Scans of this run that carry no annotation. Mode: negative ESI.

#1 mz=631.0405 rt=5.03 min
124.0057, 10
141.0145, 5
206.0120, 100
220.9936, 5
223.0202, 5
284.0471, 5
288.0133, 15
302.9095, 5
303.0025, 5
305.0115, 5
366.0595, 10
370.0167, 10
386.0252, 5
448.0672, 5

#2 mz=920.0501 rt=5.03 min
141.0179, 23
223.0181, 16
305.0213, 73
306.0258, 4
387.0252, 100
388.0349, 7
469.0229, 81
470.0276, 6
551.0345, 73
552.0311, 5
633.0400, 60
634.0374, 6
715.0430, 43
716.0466, 4
797.0328, 18
798.0367, 3
879.0291, 15
880.0500, 2

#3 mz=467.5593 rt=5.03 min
58.8346, 2
59.0147, 100
141.0179, 81
206.0120, 1

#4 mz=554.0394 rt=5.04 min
59.0158, 8
61.0143, 2
141.0179, 100
142.0208, 38
143.0240, 40
143.9952, 16
144.0289, 12
145.0256, 2
223.0244, 12
224.0202, 9
225.0224, 8
226.0310, 6
305.0188, 9
306.0184, 6
307.0295, 15
308.0324, 6
308.0472, 4
388.0266, 4

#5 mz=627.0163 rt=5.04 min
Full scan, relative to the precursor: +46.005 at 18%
141.0162, 48
141.0246, 12
142.0175, 16
143.0189, 12
143.9868, 4
144.0205, 4
217.0053, 71
217.9979, 4
223.0160, 4
224.0223, 4
225.0202, 4
284.0494, 8
299.0020, 100
300.0063, 8
306.0233, 8
307.0271, 8
381.0115, 26
462.9987, 8

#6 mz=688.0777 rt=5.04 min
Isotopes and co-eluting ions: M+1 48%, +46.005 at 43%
141.0145, 57
196.0081, 5
196.0593, 100
216.9970, 8
223.0181, 30
278.0661, 40
298.9972, 5
299.0118, 8
305.0188, 57
306.0209, 5
360.0596, 73
366.0569, 10
387.0169, 10
387.0390, 8
442.0615, 44
443.0665, 5
448.0434, 5
524.0555, 8

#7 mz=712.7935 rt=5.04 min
141.0095, 50
196.0534, 100
223.0118, 50
278.0567, 75
284.0471, 25
302.9951, 25
305.0188, 100
360.0516, 50
360.0810, 100
381.0115, 25
384.9355, 25
387.0142, 50
387.0418, 50
442.0526, 75
466.9619, 25
524.0652, 25

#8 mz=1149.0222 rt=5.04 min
305.0164, 20
387.0225, 26
469.0289, 28
551.0280, 74
633.0258, 50
656.9881, 5
715.0393, 70
739.0097, 18
797.0447, 33
820.9879, 57
821.9867, 4
879.0249, 12
879.0541, 14
903.0117, 73
903.9915, 8
984.9937, 100
985.9861, 9
1067.0000, 37

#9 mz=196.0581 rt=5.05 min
59.0136, 7
68.0553, 7
86.0262, 2
114.0614, 100

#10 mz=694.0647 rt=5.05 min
59.0114, 3
141.0144, 16
142.0190, 3
202.0479, 7
246.9779, 20
282.9821, 3
283.0294, 3
283.9805, 7
284.0539, 54
305.0161, 3
328.9787, 40
366.0565, 100
367.0519, 7
410.9750, 7
410.9949, 7
448.0579, 82
530.0583, 16
657.0163, 7

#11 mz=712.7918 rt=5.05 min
202.0439, 25
284.0515, 100
302.9973, 25
305.0136, 25
328.9965, 50
365.9759, 25
366.0511, 75
366.0753, 25
367.0492, 25
387.0276, 50
448.0579, 75
466.9524, 25
466.9949, 25
530.0713, 50
548.9547, 25

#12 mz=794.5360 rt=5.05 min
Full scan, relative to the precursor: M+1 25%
328.9787, 25
381.0221, 25
384.0231, 25
384.9406, 25
384.9930, 25
466.0025, 25
466.9979, 25
530.0616, 25
548.9250, 25
630.9553, 100

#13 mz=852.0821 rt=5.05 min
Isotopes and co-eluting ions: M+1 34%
59.0158, 3
141.0161, 19
196.0591, 17
223.0242, 8
278.0541, 8
305.0210, 52
306.0206, 5
360.0646, 71
387.0193, 62
388.0345, 3
442.0610, 100
469.0285, 31
524.0647, 86
525.0720, 5
551.0242, 10
606.0787, 35
633.0323, 6
688.0536, 13

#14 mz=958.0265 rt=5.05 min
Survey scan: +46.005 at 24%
141.0211, 24
196.0571, 24
223.0179, 24
305.0259, 89
360.0620, 78
387.0304, 60
442.0728, 100
469.0011, 24
469.0163, 62
469.0468, 24
524.0647, 85
606.0753, 78
629.9921, 24
630.0309, 48
630.9694, 24
712.0322, 48
712.9661, 36
794.0239, 60

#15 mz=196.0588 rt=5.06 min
59.0147, 5
68.0541, 2
86.0249, 1
96.0356, 1
114.0584, 100

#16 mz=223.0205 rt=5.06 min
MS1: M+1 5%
59.0168, 100

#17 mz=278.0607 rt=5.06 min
59.0147, 100
114.0554, 79
141.0161, 2
196.0532, 1

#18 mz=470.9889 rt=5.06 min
59.0147, 14
60.0196, 2
61.0176, 4
114.0569, 5
141.0161, 100
142.0207, 18
143.0205, 36
223.0179, 4
224.0220, 2
225.0264, 4
246.9779, 2

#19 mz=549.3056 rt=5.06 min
59.0158, 5
141.0194, 100
142.0190, 13
143.0221, 37
144.0170, 3
223.0158, 6
224.0199, 8
225.0243, 8
246.9823, 3
307.0219, 2
410.9750, 2

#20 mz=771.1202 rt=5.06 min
59.0147, 1
141.0161, 100
196.0591, 2
223.0179, 62
224.0263, 1
278.0612, 3
279.0649, 1
305.0210, 97
306.0280, 5
360.0566, 4
361.0652, 4
362.0778, 6
387.0249, 20
388.0234, 3
442.0728, 4
443.0690, 5
444.0811, 3
469.0163, 1

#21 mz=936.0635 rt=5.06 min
223.0179, 49
280.0751, 18
305.0259, 66
306.0157, 23
362.0698, 43
387.0221, 86
388.0290, 23
442.0640, 30
443.0631, 30
444.0871, 87
469.0224, 69
525.0752, 23
526.0964, 49
551.0406, 23
608.0902, 100
690.0933, 56
690.9758, 18
772.0995, 23

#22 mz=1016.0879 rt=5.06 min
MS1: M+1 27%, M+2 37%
141.0144, 3
223.0158, 3
278.0588, 3
305.0284, 22
360.0646, 6
387.0221, 21
442.0670, 15
469.0285, 22
524.0647, 35
551.0209, 23
606.0649, 42
633.0430, 19
688.0720, 100
689.0860, 8
715.0198, 9
770.0823, 44
771.0809, 4
852.0717, 19

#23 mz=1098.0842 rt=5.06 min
141.0161, 4
305.0284, 6
387.0193, 22
442.0670, 8
469.0255, 13
524.0711, 13
551.0341, 32
606.0579, 29
633.0394, 18
688.0757, 43
715.0236, 23
770.0784, 100
771.0731, 6
797.0400, 10
852.0758, 33
879.0366, 7
934.0934, 24
1016.0953, 5

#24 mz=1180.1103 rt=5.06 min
305.0161, 15
387.0138, 20
469.0285, 32
551.0242, 30
633.0253, 82
688.0609, 21
715.0386, 70
716.0422, 7
770.0706, 22
797.0360, 100
798.0439, 7
852.0799, 57
879.0533, 32
934.0806, 34
961.0572, 29
1016.0684, 37
1043.0474, 7
1098.0798, 7

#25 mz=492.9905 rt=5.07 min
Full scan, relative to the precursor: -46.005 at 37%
59.0125, 2
141.0227, 15
222.2609, 2
222.8331, 2
222.9548, 2
223.7591, 2
224.7839, 2
224.9714, 2
225.1675, 2
226.9315, 2
227.1835, 2
227.7408, 2
228.8576, 2
229.0574, 2
246.9888, 100
247.9968, 5
328.9836, 43
329.9808, 5

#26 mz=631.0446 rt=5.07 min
141.0110, 20
220.9891, 20
246.9799, 100
328.9734, 60
328.9963, 20
410.9890, 20

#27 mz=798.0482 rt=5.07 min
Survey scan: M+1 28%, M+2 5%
59.0136, 1
141.0193, 21
142.0223, 5
223.0199, 15
224.0240, 6
305.0233, 100
306.0254, 54
307.0266, 3
387.0219, 88
388.0260, 81
389.0286, 3
469.0252, 27
470.0330, 46
471.0388, 3
551.0205, 6
552.0303, 15
553.0278, 1
634.0258, 3

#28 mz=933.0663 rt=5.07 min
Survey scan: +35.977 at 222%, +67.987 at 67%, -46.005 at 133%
141.0177, 37
223.0220, 19
224.0135, 9
305.0233, 75
306.0229, 52
360.0564, 5
387.0246, 100
388.0260, 90
442.0608, 42
469.0222, 53
470.0239, 47
524.0708, 33
551.0305, 15
552.0270, 10
606.0714, 43
633.0249, 11
688.0753, 22
770.0779, 8

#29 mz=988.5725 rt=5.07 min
141.0160, 55
223.0178, 18
305.0208, 49
387.0246, 100
388.0204, 22
442.0696, 37
469.0282, 84
470.0239, 18
524.0644, 28
551.0172, 48
606.0645, 26
633.0214, 56
688.0569, 25
715.0307, 76
770.0702, 24
852.0917, 18
879.0444, 26
961.0218, 18

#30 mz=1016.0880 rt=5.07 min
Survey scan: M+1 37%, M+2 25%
141.0177, 3
305.0208, 20
360.0644, 11
387.0219, 26
442.0608, 19
469.0222, 34
524.0644, 51
551.0338, 29
606.0714, 48
607.0612, 4
633.0391, 30
688.0753, 100
689.0708, 4
715.0307, 20
770.0818, 63
797.0276, 8
852.0753, 26
934.0929, 4

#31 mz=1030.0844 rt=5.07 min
223.0199, 23
305.0208, 78
387.0219, 66
442.0578, 34
469.0191, 43
524.0580, 51
551.0205, 50
606.0610, 45
633.0461, 45
634.0364, 19
688.0642, 100
715.0232, 38
770.0858, 37
797.0514, 19
852.0712, 42
852.0958, 19
879.0236, 19
1017.0804, 19

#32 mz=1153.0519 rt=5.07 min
141.0193, 7
223.0220, 6
305.0233, 23
306.0204, 5
387.0246, 34
469.0313, 36
551.0305, 34
633.0284, 79
715.0232, 77
716.0117, 9
716.0267, 8
716.0493, 7
770.0818, 5
797.0276, 100
798.0117, 7
879.0444, 31
961.0261, 38
1043.0377, 11

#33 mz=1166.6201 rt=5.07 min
305.0233, 37
387.0246, 54
469.0252, 49
551.0205, 69
633.0355, 100
634.0364, 21
715.0307, 93
716.0305, 43
797.0316, 65
798.0435, 44
879.0319, 48
880.0320, 23
961.0392, 35
962.0457, 37
1043.0422, 50
1044.0364, 28
1125.0298, 22
1126.0245, 25

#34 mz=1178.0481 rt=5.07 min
141.0143, 16
223.0136, 16
305.0356, 31
387.0219, 44
387.0440, 24
469.0222, 39
551.0305, 70
552.0237, 16
633.0037, 31
633.0249, 100
715.0345, 52
716.0343, 16
797.0276, 57
798.0554, 16
879.0278, 16
961.0436, 31
1066.9984, 24
1149.0040, 24

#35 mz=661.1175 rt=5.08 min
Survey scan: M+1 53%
59.0114, 2
114.0553, 40
141.0160, 30
196.0590, 100
197.0578, 2
223.0199, 2
251.1044, 4
278.0657, 5
305.0159, 3
333.0996, 2
355.9886, 2
360.0378, 2
360.0617, 4
387.0219, 3
415.1012, 3
442.0638, 2
443.0688, 2
497.1042, 2

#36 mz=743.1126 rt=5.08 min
114.0493, 6
141.0143, 72
196.0570, 100
223.0199, 29
251.0932, 18
278.0587, 29
305.0233, 44
306.0204, 18
333.0945, 18
333.1150, 12
360.0671, 87
387.0302, 23
415.0984, 51
442.0638, 62
497.1104, 44
524.0740, 12
579.1293, 12
606.0610, 12

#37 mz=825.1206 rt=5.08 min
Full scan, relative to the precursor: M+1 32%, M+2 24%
141.0160, 60
196.0550, 36
223.0157, 13
278.0657, 26
305.0208, 48
360.0564, 100
387.0219, 41
388.0287, 18
415.1098, 65
442.0667, 52
469.0130, 22
469.0374, 18
497.0979, 28
524.0644, 22
551.0271, 13
579.1158, 31
633.0355, 18
661.1138, 18

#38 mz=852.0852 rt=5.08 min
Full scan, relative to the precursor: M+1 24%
141.0143, 25
196.0590, 26
223.0178, 15
278.0633, 12
305.0208, 69
360.0591, 70
361.0623, 2
387.0246, 61
388.0343, 2
442.0638, 100
443.0658, 3
469.0252, 36
524.0676, 93
525.0588, 3
551.0205, 10
606.0680, 41
607.0646, 4
688.0790, 12

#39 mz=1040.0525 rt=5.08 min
141.0193, 13
196.0570, 42
223.0178, 10
278.0610, 13
305.0184, 64
360.0644, 68
387.0219, 33
442.0696, 100
469.0222, 38
524.0708, 66
551.0271, 8
606.0818, 19
630.0411, 8
688.0900, 10
712.0392, 29
794.0394, 52
876.0308, 73
958.0446, 19

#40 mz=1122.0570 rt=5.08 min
305.0233, 9
360.0457, 13
387.0357, 13
442.0578, 13
524.0612, 13
606.0645, 17
712.0355, 13
794.0354, 41
876.0474, 55
876.9668, 13
877.0334, 13
902.9892, 17
958.0490, 100
958.9669, 17
1039.9813, 13
1040.0403, 72
1040.9921, 17
1041.0510, 13

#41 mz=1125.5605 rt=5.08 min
141.0126, 14
305.0135, 21
387.0219, 35
469.0222, 42
470.0269, 13
551.0305, 48
552.0237, 14
633.0284, 100
634.0294, 58
715.0307, 73
716.0380, 56
797.0316, 75
798.0355, 75
879.0361, 32
880.0446, 32
961.0479, 20
962.0413, 30
1044.0499, 18

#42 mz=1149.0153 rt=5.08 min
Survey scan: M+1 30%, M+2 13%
305.0233, 9
387.0219, 11
469.0252, 16
551.0305, 10
633.0214, 23
634.0258, 13
656.9907, 12
715.0382, 13
716.0230, 11
738.9933, 33
797.0474, 9
798.0395, 16
821.0028, 63
902.9976, 99
984.9877, 100
986.0156, 11
1067.0031, 28
1149.0135, 7

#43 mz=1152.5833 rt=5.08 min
141.0160, 29
305.0159, 66
387.0219, 54
469.0191, 60
551.0238, 62
633.0355, 66
634.0364, 28
688.0605, 28
715.0195, 100
716.0343, 28
770.0624, 28
797.0157, 48
852.0589, 28
879.0195, 31
902.9976, 35
934.0543, 28
961.0436, 50
1043.0468, 36

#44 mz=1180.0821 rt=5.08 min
305.0257, 8
387.0246, 21
469.0161, 14
524.0644, 8
551.0271, 18
606.0645, 10
633.0426, 25
688.0716, 57
715.0382, 25
770.0702, 44
797.0276, 24
852.0753, 100
853.0846, 9
879.0319, 6
934.0628, 60
961.0479, 10
1016.0858, 71
1098.1024, 13

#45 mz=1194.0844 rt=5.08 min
305.0257, 44
387.0136, 55
469.0222, 92
551.0338, 78
633.0355, 77
634.0329, 44
688.0679, 81
715.0608, 43
716.0192, 35
770.0507, 48
770.0779, 83
797.0117, 43
852.0835, 100
879.0361, 44
934.0800, 56
961.0436, 44
1016.0992, 62
1043.0468, 35

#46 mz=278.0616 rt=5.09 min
59.0158, 10
114.0584, 100
196.0592, 1

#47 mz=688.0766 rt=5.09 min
59.0147, 2
114.0584, 4
141.0161, 56
196.0592, 100
197.0619, 2
223.0180, 28
278.0613, 48
305.0211, 37
306.0232, 1
360.0648, 79
361.0680, 2
387.0223, 12
442.0671, 29
524.0682, 3

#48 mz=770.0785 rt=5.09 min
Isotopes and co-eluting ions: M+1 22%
114.0584, 3
141.0195, 33
142.0208, 4
196.0592, 31
223.0159, 30
224.0306, 6
278.0566, 26
305.0187, 85
306.0257, 19
360.0594, 78
387.0223, 60
388.0236, 15
442.0642, 100
443.0633, 3
469.0165, 9
470.0274, 2
524.0617, 25
606.0686, 3

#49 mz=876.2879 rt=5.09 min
114.0539, 4
141.0195, 25
196.0592, 27
218.2531, 4
223.0222, 41
278.0636, 44
305.0261, 70
360.0568, 100
387.0195, 38
442.0671, 69
466.0148, 6
466.0360, 6
469.0165, 11
524.0585, 15
548.0236, 17
630.0241, 8
712.0175, 8
794.0204, 6

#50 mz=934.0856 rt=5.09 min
141.0128, 11
196.0552, 6
223.0243, 8
278.0613, 5
305.0162, 35
360.0648, 22
387.0250, 57
388.0208, 3
442.0671, 94
469.0226, 33
524.0682, 72
551.0343, 34
606.0755, 100
607.0791, 5
633.0361, 13
688.0723, 64
715.0352, 5
770.0748, 17

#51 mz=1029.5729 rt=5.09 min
141.0195, 41
305.0162, 71
360.0594, 22
387.0278, 100
442.0671, 89
469.0318, 85
524.0682, 79
551.0277, 81
606.0686, 98
633.0291, 29
688.0760, 55
715.0314, 56
770.0787, 58
797.0522, 31
852.0803, 54
879.0328, 21
934.0724, 30
1016.0913, 22

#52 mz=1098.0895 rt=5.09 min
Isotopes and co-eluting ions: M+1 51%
141.0195, 4
305.0261, 8
360.0621, 5
387.0168, 17
442.0701, 13
469.0318, 18
524.0714, 12
551.0244, 22
606.0755, 39
633.0291, 21
688.0760, 44
715.0277, 34
770.0748, 100
771.0851, 5
797.0403, 7
852.0762, 50
934.0853, 27
1016.0823, 5

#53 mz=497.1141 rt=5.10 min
59.0190, 21
114.0584, 71
115.0631, 10
141.0195, 42
196.0611, 100
221.8382, 10
222.0475, 10
222.1480, 10
222.8439, 10
224.9653, 21
225.2500, 10
225.2689, 10
226.1366, 10
227.0143, 21
228.7388, 10
228.9343, 21
251.1046, 52
251.1202, 31

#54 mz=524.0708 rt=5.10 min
59.0147, 4
114.0569, 18
141.0161, 40
196.0592, 100
197.0599, 2
223.0201, 4
278.0613, 7
360.0674, 1

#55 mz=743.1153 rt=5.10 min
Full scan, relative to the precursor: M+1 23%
59.0147, 2
114.0599, 10
141.0178, 32
196.0572, 100
197.0580, 2
223.0159, 14
251.0913, 2
278.0659, 8
305.0236, 7
306.0331, 2
333.1077, 3
360.0648, 11
387.0223, 6
388.0291, 2
415.1017, 6
442.0612, 6
497.0984, 4
524.0682, 3

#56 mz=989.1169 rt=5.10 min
141.0145, 28
305.0236, 66
387.0361, 100
442.0671, 46
469.0287, 84
524.0585, 55
551.0310, 90
574.9917, 49
606.0755, 42
633.0361, 69
656.9914, 52
661.1108, 70
688.0723, 31
715.0427, 60
716.0388, 32
739.0056, 35
743.1213, 46
797.0364, 42

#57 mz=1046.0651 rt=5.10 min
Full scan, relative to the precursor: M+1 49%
387.0223, 37
388.0374, 20
469.0226, 22
470.0396, 22
551.0310, 50
552.0309, 53
553.0316, 50
554.0399, 37
634.0335, 29
635.0317, 32
636.0341, 32
716.0312, 44
717.0317, 52
718.0330, 100
798.0522, 20
799.0529, 29
800.0461, 33
882.0433, 15

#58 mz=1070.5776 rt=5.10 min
141.0145, 38
305.0211, 88
387.0250, 82
469.0287, 88
524.0649, 26
551.0310, 73
606.0651, 23
633.0256, 86
688.0613, 25
715.0314, 100
770.0787, 24
797.0482, 49
879.0370, 42
934.0681, 26
934.0981, 28
961.0533, 43
1016.0958, 20
1043.0433, 25

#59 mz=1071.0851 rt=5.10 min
141.0161, 33
305.0187, 99
387.0278, 80
388.0264, 37
469.0196, 100
551.0409, 70
606.0547, 35
633.0326, 41
688.0760, 62
715.0389, 60
743.1176, 75
770.0905, 30
797.0324, 32
825.0993, 53
879.0495, 28
907.1159, 34
934.1110, 29
961.0489, 34

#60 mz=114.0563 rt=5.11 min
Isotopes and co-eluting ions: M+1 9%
59.0168, 50
114.0598, 100

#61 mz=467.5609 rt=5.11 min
59.0146, 67
141.0160, 100
220.9912, 33

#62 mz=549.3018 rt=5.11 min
59.0157, 67
141.0210, 100
220.9953, 33
221.0037, 33
302.9874, 33
328.9887, 67

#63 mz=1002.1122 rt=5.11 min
141.0160, 40
223.0178, 33
305.0208, 100
387.0219, 82
469.0283, 47
470.0269, 3
551.0272, 43
552.0369, 5
633.0356, 46
634.0435, 5
715.0270, 40
716.0344, 5
797.0396, 22
798.0316, 5
879.0320, 22
880.0405, 3
961.0219, 14
962.0545, 4

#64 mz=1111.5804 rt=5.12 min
141.0177, 47
305.0258, 59
387.0191, 100
469.0313, 59
551.0272, 81
633.0250, 54
715.0270, 54
724.0163, 31
770.0781, 16
797.0515, 27
806.0301, 35
852.0877, 17
879.0237, 24
888.0494, 40
934.0930, 17
970.0336, 25
1016.0814, 20
1098.0746, 18

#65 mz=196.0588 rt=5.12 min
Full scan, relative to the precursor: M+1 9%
45.0009, 2
59.0168, 4
68.0541, 4
114.0568, 100

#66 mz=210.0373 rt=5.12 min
45.9970, 2
59.0157, 2
84.0476, 2
114.0553, 19
128.0324, 100

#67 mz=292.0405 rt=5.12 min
59.0168, 1
128.0340, 100

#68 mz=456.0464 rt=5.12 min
59.0146, 1
128.0356, 100
129.0408, 1
141.0160, 2
150.0206, 2
210.0386, 74
211.0397, 1
232.0208, 17
314.0264, 3

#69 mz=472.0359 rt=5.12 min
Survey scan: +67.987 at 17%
59.0146, 16
60.0184, 3
61.0186, 3
61.9883, 3
128.0372, 34
141.0160, 100
142.0189, 25
143.0187, 24
143.9933, 4
144.0287, 9
150.0189, 2
210.0386, 42
224.0156, 2
225.0242, 2
226.0286, 4
232.0315, 5
247.9857, 2
248.0676, 2

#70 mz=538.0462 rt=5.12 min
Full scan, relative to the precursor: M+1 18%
59.0146, 1
128.0022, 4
128.0340, 51
141.0177, 8
142.0206, 2
143.0221, 1
144.0254, 1
210.0366, 100
211.0438, 1
232.0187, 20
292.0378, 7
314.0190, 25
396.0217, 1

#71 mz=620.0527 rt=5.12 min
127.9958, 3
128.0340, 12
141.0177, 7
210.0386, 100
211.0417, 3
223.0178, 2
232.0187, 13
292.0426, 15
305.0233, 2
314.0215, 44
315.0282, 2
374.0436, 7
396.0245, 14
397.0262, 1
456.0432, 1
478.0238, 3

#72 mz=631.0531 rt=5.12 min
127.9943, 5
128.0324, 9
141.0177, 7
210.0386, 100
211.0009, 2
211.0336, 2
211.0540, 2
223.0136, 2
232.0230, 11
291.9898, 2
292.0450, 21
301.9928, 2
302.9091, 2
305.0208, 2
314.0215, 43
374.0490, 17
396.0217, 7
478.0392, 5

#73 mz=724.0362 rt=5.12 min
141.0177, 93
223.0178, 46
232.0144, 2
305.0208, 100
306.0205, 2
314.0240, 23
315.0208, 1
387.0219, 22
396.0245, 16
478.0208, 11
560.0254, 3

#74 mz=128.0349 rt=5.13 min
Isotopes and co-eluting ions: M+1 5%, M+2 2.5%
45.9980, 100
82.0335, 100

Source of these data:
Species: Homo sapiens
MS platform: ABI Sciex 6600 TripleTOF
Strain: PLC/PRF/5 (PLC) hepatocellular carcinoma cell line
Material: Cultured cells
Genotype: circLARP2 knockout
Run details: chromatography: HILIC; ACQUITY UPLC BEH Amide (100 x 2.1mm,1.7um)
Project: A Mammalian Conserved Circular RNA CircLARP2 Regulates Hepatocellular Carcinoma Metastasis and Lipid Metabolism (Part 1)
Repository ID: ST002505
